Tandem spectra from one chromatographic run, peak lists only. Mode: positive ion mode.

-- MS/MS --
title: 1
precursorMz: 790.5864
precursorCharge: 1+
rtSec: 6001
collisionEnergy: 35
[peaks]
591.398 999
773.373 259
772.716 148
590.769 114
771.581 101
547.326 80
733.690 79
353.071 61
309.046 53
503.368 43
397.168 42
564.676 33
642.508 33
730.345 31
731.060 30
441.383 29
655.415 29
327.393 27
265.219 26
729.375 25
768.077 25
555.668 24
497.373 23
671.020 23
746.007 23
371.203 22
400.702 20

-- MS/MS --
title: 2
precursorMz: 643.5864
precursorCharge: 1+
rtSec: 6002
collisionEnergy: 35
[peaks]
596.644 999
282.323 874
625.492 779
597.754 616
283.176 607
624.590 537
391.365 256
626.412 250
607.869 248
392.283 210
409.936 192
312.083 163
356.300 159
283.936 132
371.198 127
612.244 122
614.609 115
594.875 113
389.202 112
273.303 109
226.920 100
531.691 100
432.032 97
361.093 94
372.004 94
566.940 93
443.328 86
390.266 84
535.286 83
470.551 82
571.401 80
557.698 80
515.333 78
393.391 78
608.627 77
525.640 75

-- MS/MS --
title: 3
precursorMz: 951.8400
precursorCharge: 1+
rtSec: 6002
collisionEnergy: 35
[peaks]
935.811 999
936.852 401
697.555 218
701.488 174
431.194 156
653.702 89
698.732 70
934.674 58
432.152 53
933.545 34
447.152 32
685.465 29
683.281 25
702.367 24
449.385 24
477.479 21
433.433 20

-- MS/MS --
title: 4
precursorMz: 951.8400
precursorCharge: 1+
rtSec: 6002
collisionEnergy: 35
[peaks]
936.895 999
937.981 350
653.772 281
698.636 193
432.281 145
702.538 135
701.483 121
906.958 89
936.168 81
935.509 75
431.203 66
684.340 65
683.586 56
697.565 55
654.739 52
934.625 49
521.334 32
699.408 32
549.230 30
712.736 30
282.196 28
832.265 27
909.051 26
448.373 23
433.238 22
703.401 22
685.632 21
771.856 20

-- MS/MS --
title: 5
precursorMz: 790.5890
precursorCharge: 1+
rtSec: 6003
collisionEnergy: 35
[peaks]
591.393 999
772.875 259
773.532 199
733.545 82
503.329 82
771.606 82
309.307 56
678.856 52
459.373 49
731.542 49
754.984 41
729.663 37
657.782 36
547.335 36
509.151 34
353.059 33
560.520 30
441.200 25
569.555 24
355.218 24
397.133 23
423.696 22
458.434 22
745.029 20

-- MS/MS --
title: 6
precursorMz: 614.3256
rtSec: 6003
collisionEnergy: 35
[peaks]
597.344 999
596.436 393
595.498 316
558.376 172
415.299 167
567.843 118
583.326 114
570.518 95
357.231 95
553.223 83
569.407 72
578.477 71
582.463 68
509.248 64
568.545 64
479.267 59
539.085 54
577.495 50
373.213 50
564.114 48
502.361 48
484.466 46
555.422 46
359.170 46
469.019 45
606.019 43
414.679 43
501.420 43
351.270 42
221.052 42
282.323 42
311.296 39
512.171 37
486.595 36
495.666 35
269.099 33

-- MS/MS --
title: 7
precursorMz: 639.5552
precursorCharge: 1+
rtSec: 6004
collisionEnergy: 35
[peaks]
389.292 999
621.563 886
406.806 642
371.308 256
611.680 222
620.826 200
387.242 137
369.293 96
373.205 69
579.320 57
283.295 46
622.479 43
205.045 39
589.533 39
602.630 35
291.312 33
311.121 30
592.613 26
275.011 25
215.221 24
581.567 24
463.490 23
295.161 23
598.131 22
429.981 22
486.788 21
580.648 21
390.325 20

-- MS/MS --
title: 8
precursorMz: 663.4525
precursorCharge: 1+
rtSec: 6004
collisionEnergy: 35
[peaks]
607.570 999
551.360 524
606.967 266
495.385 93
645.613 80
644.735 64
605.507 20

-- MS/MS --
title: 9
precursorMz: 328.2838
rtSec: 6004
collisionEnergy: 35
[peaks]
282.294 999
310.289 959
309.302 595
249.258 146
281.331 103
145.083 67
129.010 66
299.297 64
213.134 59
291.300 59
131.001 57
250.315 57
155.134 57
141.116 56
228.208 52
227.098 43
110.969 41
116.943 40
292.294 40
94.923 39
300.291 36
123.071 34
109.087 32
214.257 27
97.079 27
132.932 26
137.053 23
156.128 23
179.110 21
143.033 20
199.176 20

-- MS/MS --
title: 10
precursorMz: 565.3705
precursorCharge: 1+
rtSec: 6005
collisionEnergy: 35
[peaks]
253.145 999
547.501 915
546.476 230
548.686 224
254.154 124
505.311 102
506.874 79
237.073 71
529.662 62
519.381 54
435.416 44
311.829 41
312.994 40
461.470 37
504.193 37
463.368 35
295.267 32
477.504 30
509.424 29
391.409 28
493.325 25
536.600 24
491.397 24
520.743 22
324.675 22
528.629 22
296.122 21
447.333 21

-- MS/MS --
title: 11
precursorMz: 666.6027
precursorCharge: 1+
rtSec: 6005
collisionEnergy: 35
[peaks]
650.669 999
649.777 481
651.513 378
311.368 280
622.923 227
632.582 191
621.678 176
626.635 161
415.336 134
423.429 133
520.805 114
584.943 102
312.365 101
320.375 97
481.358 97
625.218 96
313.207 92
623.901 87
559.496 84
493.313 83
608.985 83
604.816 80
577.706 78
427.371 78
332.027 77
611.637 76
389.386 75
536.281 75
396.165 73
371.284 71
345.301 69
640.568 68
407.082 66
566.558 63
418.442 63
572.931 57

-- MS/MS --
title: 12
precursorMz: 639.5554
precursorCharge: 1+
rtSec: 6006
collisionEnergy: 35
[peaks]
389.276 999
621.530 917
406.884 580
620.790 296
371.390 249
611.626 221
387.180 169
429.762 86
622.308 81
369.212 76
603.550 53
312.844 52
204.964 50
579.650 40
607.332 40
391.268 39
311.360 39
619.965 38
563.015 36
219.037 32
602.479 31
283.249 30
553.285 30
253.026 29
578.323 27
567.417 26
187.188 26
523.388 24
593.474 24
583.439 24
592.758 24
310.722 23
188.979 21
343.190 21
595.573 21
203.150 20

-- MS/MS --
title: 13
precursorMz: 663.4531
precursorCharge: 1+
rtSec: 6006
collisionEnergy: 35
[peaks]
607.446 999
551.431 602
645.581 126
606.719 120
644.605 107
495.372 70
550.807 34
498.857 27
605.548 21
603.791 21

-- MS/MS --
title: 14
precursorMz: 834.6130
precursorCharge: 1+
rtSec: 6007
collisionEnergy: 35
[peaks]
635.260 999
817.051 182
815.758 79
591.145 68
816.383 60
817.693 55
788.206 51
353.283 46
397.197 40
620.613 38
265.036 35
459.157 35
503.497 35
803.257 35
267.309 33
309.032 29
601.477 26
535.233 25
797.570 24
673.776 23
772.208 23
776.454 21
591.845 20
727.605 20
553.434 20

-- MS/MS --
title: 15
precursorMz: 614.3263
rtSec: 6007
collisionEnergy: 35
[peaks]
597.497 999
596.637 663
595.512 509
415.357 331
558.500 239
567.633 152
568.587 138
578.796 104
357.194 87
502.505 76
441.378 72
557.449 70
554.611 69
583.482 66
522.584 63
553.771 59
282.298 59
361.225 58
283.303 55
315.179 55
359.224 53
308.785 53
373.373 52
581.451 50
564.012 49
265.249 47
380.823 47
507.333 47
491.105 46
509.556 44
341.206 43
375.045 42
221.164 42
565.187 41
271.262 40
571.501 40

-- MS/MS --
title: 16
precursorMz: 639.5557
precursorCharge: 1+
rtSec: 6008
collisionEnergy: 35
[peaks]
389.216 999
621.511 965
406.844 745
611.584 300
620.701 295
371.290 248
387.272 192
369.369 148
429.890 86
283.293 63
311.233 61
249.156 54
219.128 53
205.114 53
593.525 51
191.133 48
622.496 45
607.329 40
386.389 40
553.480 40
579.628 39
253.176 37
325.310 35
312.760 35
391.032 34
203.162 31
187.037 29
451.394 28
467.134 27
404.834 27
405.470 26
603.730 26
602.552 26
298.284 25
608.248 25
373.386 24

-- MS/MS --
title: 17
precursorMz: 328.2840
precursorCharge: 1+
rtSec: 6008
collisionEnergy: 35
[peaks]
282.249 999
310.280 413
309.251 77
250.142 50
300.355 23
292.065 20

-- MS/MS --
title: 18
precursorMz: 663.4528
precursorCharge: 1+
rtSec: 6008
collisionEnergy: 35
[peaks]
607.359 999
551.452 564
645.633 98
495.528 97
644.554 57
550.832 57
617.407 31
605.109 29
603.588 25

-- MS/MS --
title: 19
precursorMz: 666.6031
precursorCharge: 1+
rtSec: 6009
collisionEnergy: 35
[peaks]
649.618 999
607.569 249
648.793 235
621.578 177
336.244 139
625.531 123
325.389 118
650.458 113
631.580 108
407.075 105
611.145 101
457.466 98
579.463 92
639.444 90
623.349 84
393.315 79
465.440 75
447.492 68
515.844 67
405.350 67
519.621 65
315.197 65
439.728 62
578.507 58
510.380 56
389.462 54
449.520 54
479.580 52
429.353 49
414.474 49
609.407 47
513.547 46
540.619 41
565.278 41
371.292 40
549.369 39

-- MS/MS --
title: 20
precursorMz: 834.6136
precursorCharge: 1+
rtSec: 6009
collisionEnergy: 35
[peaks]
635.478 999
816.779 337
817.465 192
815.706 145
634.875 131
265.115 80
353.113 76
591.348 58
787.914 53
775.629 52
309.257 51
803.586 51
414.809 47
617.006 47
679.667 43
529.208 43
485.154 41
396.929 41
327.240 40
566.462 36
587.259 36
582.635 35
263.784 34
250.716 34
363.181 32
631.506 30
798.798 30
551.524 29
563.506 29
774.138 29
503.408 29
693.525 28
547.120 27
654.591 26
624.826 26
735.428 26

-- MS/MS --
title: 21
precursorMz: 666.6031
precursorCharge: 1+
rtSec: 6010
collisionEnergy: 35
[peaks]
649.656 999
648.737 572
311.345 428
607.245 220
650.651 212
309.129 162
639.664 140
426.297 125
570.200 110
635.339 101
610.615 100
465.405 98
523.580 96
521.022 96
621.397 95
389.457 94
337.112 93
578.885 71
416.999 64
535.141 64
390.248 63
525.444 57
651.529 56
480.311 56
416.287 54
547.516 54
473.453 53
623.785 53
369.101 52
599.190 51
563.520 48
397.467 47
511.047 46
414.874 46
657.982 44
335.240 44

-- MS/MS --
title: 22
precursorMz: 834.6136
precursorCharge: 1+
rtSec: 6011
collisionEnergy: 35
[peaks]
635.381 999
817.149 436
591.372 130
816.105 99
815.494 89
775.629 82
353.368 81
529.194 67
803.243 57
503.425 57
265.100 54
718.786 53
788.250 46
441.164 44
309.171 42
517.450 37
521.922 32
774.579 30
659.534 30
711.532 29
553.446 28
606.619 28
793.530 28
549.995 28
789.146 27
310.313 25
552.479 25
563.895 25
792.807 25
780.997 25
745.803 25
417.225 24
759.982 23
731.895 23
722.178 22
777.714 21

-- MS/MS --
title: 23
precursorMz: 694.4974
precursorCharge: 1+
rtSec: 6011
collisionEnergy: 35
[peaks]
676.457 999
675.523 785
694.492 300
636.538 165
592.817 147
436.240 143
662.911 131
648.056 130
631.760 126
507.681 123
486.405 118
579.417 118
423.424 116
677.260 98
535.300 95
520.839 95
678.051 93
590.426 89
635.723 88
389.472 87
634.727 86
648.810 83
526.287 83
538.423 82
666.122 81
605.622 77
468.544 77
440.452 75
632.776 75
380.382 73
591.685 69
546.711 67
621.668 67
588.262 65
561.513 63
594.638 63

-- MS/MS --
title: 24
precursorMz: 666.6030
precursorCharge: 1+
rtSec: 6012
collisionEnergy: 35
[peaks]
648.799 999
647.906 412
610.276 355
609.486 283
311.331 197
553.563 186
649.539 172
604.463 162
518.258 133
620.563 107
554.693 100
472.519 100
622.639 92
466.901 86
325.392 85
607.452 79
602.128 77
431.798 72
415.089 69
456.532 66
340.410 63
418.425 63
465.012 61
536.428 59
510.385 58
372.420 57
335.691 52
550.418 52
267.117 51
443.096 47
634.488 45
621.732 45
657.101 44
513.572 40
318.365 38
324.368 38

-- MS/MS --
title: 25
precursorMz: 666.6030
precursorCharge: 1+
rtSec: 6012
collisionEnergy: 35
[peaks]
649.694 999
648.791 365
609.593 309
554.120 150
621.466 148
389.379 145
623.855 144
607.604 127
650.842 125
329.174 95
579.734 95
557.603 92
327.131 75
336.409 74
337.192 74
563.312 72
512.487 72
493.410 68
264.978 66
341.250 64
451.715 63
639.970 63
380.353 59
592.318 57
415.465 55
505.439 55
509.595 52
203.213 51
414.745 51
569.807 50
441.299 49
258.207 48
591.302 48
301.224 47
412.441 46
626.385 45

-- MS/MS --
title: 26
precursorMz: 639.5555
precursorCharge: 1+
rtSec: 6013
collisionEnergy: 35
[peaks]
389.349 999
621.540 787
406.923 741
594.719 529
622.601 501
282.252 420
390.356 269
611.524 217
387.174 194
369.241 178
371.306 176
283.308 154
408.015 142
612.554 138
406.199 81
253.190 65
623.297 58
429.984 55
205.116 53
579.626 52
388.079 48
593.648 47
370.257 46
311.253 44
467.312 41
219.001 40
249.314 38
189.091 37
372.435 37
247.162 37
301.027 36
404.958 32
577.304 32
331.311 31
553.349 30
215.001 29

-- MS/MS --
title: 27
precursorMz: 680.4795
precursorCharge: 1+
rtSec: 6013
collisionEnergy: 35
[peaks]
662.491 999
661.531 722
606.657 205
620.000 110
621.696 107
622.681 97
620.621 95
509.505 87
639.661 86
623.757 81
354.237 81
324.657 80
618.522 70
384.315 58
429.411 53
332.317 53
552.352 52
491.477 50
643.717 49
549.306 47
510.552 46
591.589 45
649.397 45
576.917 43
426.518 43
427.119 43
511.159 41
635.795 41
550.487 41
478.202 40
633.964 38
365.238 37
438.993 37
537.729 36
322.131 36
210.942 35

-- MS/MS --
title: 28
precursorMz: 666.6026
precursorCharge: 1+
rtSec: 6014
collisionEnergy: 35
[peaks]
648.509 999
311.214 239
336.349 183
549.863 141
649.608 141
631.071 130
325.292 91
620.524 88
647.516 79
441.387 79
637.481 77
517.959 75
608.819 67
606.398 63
472.492 62
610.658 61
372.418 60
516.747 56
504.000 56
434.475 55
594.821 52
525.332 51
621.461 50
552.295 50
536.663 47
210.169 44
489.672 44
579.521 40
619.460 39
284.303 37
646.456 36
509.312 33
253.235 33
595.651 32
339.146 31
456.479 31

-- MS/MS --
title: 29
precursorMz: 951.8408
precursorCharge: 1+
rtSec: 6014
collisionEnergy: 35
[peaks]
935.912 999
697.632 326
431.147 158
935.107 135
932.910 121
701.549 90
933.896 61
683.402 44
915.787 29
863.086 25
942.142 24
691.553 22
449.051 22
351.207 22
680.604 22
910.018 22
724.150 21
620.591 21
433.385 21

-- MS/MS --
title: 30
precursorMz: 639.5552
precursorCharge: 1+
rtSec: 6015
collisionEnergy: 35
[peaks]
389.310 999
621.586 762
406.879 652
622.568 574
594.672 479
282.294 388
611.543 283
390.292 278
371.185 222
387.110 201
283.223 196
612.565 156
369.228 140
388.309 83
408.064 77
370.276 61
372.284 61
201.121 55
429.788 53
404.796 53
623.610 50
595.403 45
311.389 43
205.044 43
247.113 43
359.059 41
576.619 41
219.099 40
261.099 36
596.864 36
430.935 32
189.024 32
373.324 32
190.958 31
315.195 30
253.207 30

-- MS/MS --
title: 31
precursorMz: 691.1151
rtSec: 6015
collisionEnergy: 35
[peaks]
672.793 999
673.623 764
518.391 242
632.716 229
633.572 177
603.815 173
439.261 170
631.600 138
619.569 128
630.668 127
654.961 125
586.508 121
535.551 119
576.595 119
645.750 119
337.346 116
592.775 114
474.556 107
641.402 96
655.660 95
521.100 93
581.222 89
613.219 88
591.884 85
544.478 85
488.553 83
531.351 83
327.380 82
663.194 80
675.154 74
443.459 74
428.505 73
545.199 72
585.290 72
402.457 71
448.389 70

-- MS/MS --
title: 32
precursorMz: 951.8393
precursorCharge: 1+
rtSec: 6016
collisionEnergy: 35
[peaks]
935.820 999
697.707 183
431.158 115
933.557 83
701.513 43
932.741 39
895.627 31
449.282 29
732.174 26
915.678 26
890.996 24
664.569 23
699.734 21
685.948 21
878.601 20

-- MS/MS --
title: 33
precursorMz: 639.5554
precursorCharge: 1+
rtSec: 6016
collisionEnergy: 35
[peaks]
389.262 999
621.563 776
406.944 603
594.689 549
622.531 517
611.572 326
282.343 307
390.318 295
387.121 228
371.249 210
612.584 155
283.187 145
369.304 144
408.138 121
623.467 112
205.078 84
372.267 79
265.237 64
370.304 56
373.310 55
247.187 54
404.804 51
429.401 51
406.044 49
249.290 48
391.479 42
253.219 40
201.150 37
218.988 37
591.475 37
311.299 32
430.120 30
346.277 30
604.046 30
565.608 30
341.396 28

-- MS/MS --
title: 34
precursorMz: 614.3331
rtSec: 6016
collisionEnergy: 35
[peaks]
597.479 999
595.476 483
596.632 318
567.585 163
415.279 122
553.418 99
577.518 94
509.607 86
558.574 75
525.394 66
315.183 59
569.583 55
283.355 50
356.402 49
557.545 48
582.603 48
265.074 46
327.326 46
578.419 41
464.413 41
221.209 39
568.802 39
375.170 38
267.107 37
358.206 37
540.462 37
550.467 37
308.942 33
581.678 32
541.591 32
237.164 31
301.271 31
571.808 30
554.993 30
297.185 30
502.529 29

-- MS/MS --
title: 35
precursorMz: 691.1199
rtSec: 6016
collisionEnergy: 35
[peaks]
673.397 999
672.607 883
645.515 378
630.265 247
633.842 210
654.584 189
644.484 158
631.490 156
603.566 135
481.794 122
496.145 119
435.418 118
646.480 113
591.088 111
447.324 110
460.514 110
558.283 107
527.581 103
572.528 97
454.683 89
503.137 87
390.722 80
671.888 78
423.246 78
441.480 74
585.636 73
308.911 73
569.341 72
620.562 66
532.383 66
459.401 64
516.466 63
476.977 61
470.233 61
493.595 55
616.443 54

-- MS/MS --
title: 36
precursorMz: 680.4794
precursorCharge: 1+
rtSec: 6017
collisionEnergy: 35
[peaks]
662.602 999
661.621 774
621.640 117
663.613 107
605.728 99
606.545 96
533.599 84
619.716 83
624.551 77
623.844 70
538.283 67
580.561 63
552.533 59
620.768 58
575.596 56
508.664 56
381.296 50
557.861 46
487.437 45
637.122 44
523.120 44
566.665 43
510.432 42
356.285 42
551.485 40
605.051 40
589.403 40
653.403 38
537.137 37
562.927 35
607.196 34
644.904 33
461.362 33
491.544 32
553.490 29
427.279 29

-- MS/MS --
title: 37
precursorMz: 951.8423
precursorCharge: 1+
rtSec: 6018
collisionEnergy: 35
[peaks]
935.789 999
697.564 269
431.110 106
933.317 100
905.317 60
701.609 43
934.032 42
449.061 37
862.586 29
685.641 27
880.434 25
709.692 23
924.070 23
683.617 23
932.489 23
755.947 21
489.375 20

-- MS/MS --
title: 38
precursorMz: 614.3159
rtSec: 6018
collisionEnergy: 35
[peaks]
597.473 999
596.579 408
595.541 219
567.556 177
415.255 152
558.491 132
358.121 95
568.619 73
553.367 63
582.493 59
502.334 55
509.483 54
594.838 53
556.659 47
557.450 46
525.587 43
479.239 43
555.603 42
341.278 41
583.433 40
265.096 40
465.443 40
357.090 40
554.376 34
571.381 33
579.384 33
569.489 32
481.203 32
271.194 31
394.880 31
523.451 31
177.034 31
533.391 31
564.334 31
483.417 30
539.232 30

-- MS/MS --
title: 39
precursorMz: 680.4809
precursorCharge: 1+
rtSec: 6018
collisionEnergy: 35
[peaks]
661.658 999
662.554 779
607.284 224
634.357 170
606.362 169
620.592 95
645.423 95
519.689 91
621.763 87
624.675 85
525.354 82
644.503 70
663.602 61
591.528 60
652.598 60
551.154 58
358.145 57
545.629 56
428.422 53
324.394 47
487.155 46
508.897 44
635.973 44
547.780 44
453.324 44
480.717 38
429.253 37
598.228 33
504.717 33
296.344 33
412.381 32
452.476 32
407.380 31
497.836 31
555.636 31
589.740 30

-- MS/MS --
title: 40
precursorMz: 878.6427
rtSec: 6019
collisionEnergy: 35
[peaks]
679.402 999
253.043 360
859.935 351
861.063 290
635.498 133
597.727 131
817.829 128
355.128 108
309.031 79
565.467 78
591.329 76
595.398 71
833.343 70
607.608 64
786.886 59
833.984 58
560.686 57
851.880 52
283.300 50
625.309 49
831.952 47
608.442 46
765.744 46
804.415 44
254.274 43
573.212 41
596.595 41
593.426 40
415.276 39
311.206 37
441.224 37
566.449 35
780.851 34
526.555 34
789.537 32
550.221 31

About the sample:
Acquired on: LTQ-FT (Thermo Fisher Scientific)
Sample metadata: a blank or control run
Project: LC-MS analysis of parsley
Repository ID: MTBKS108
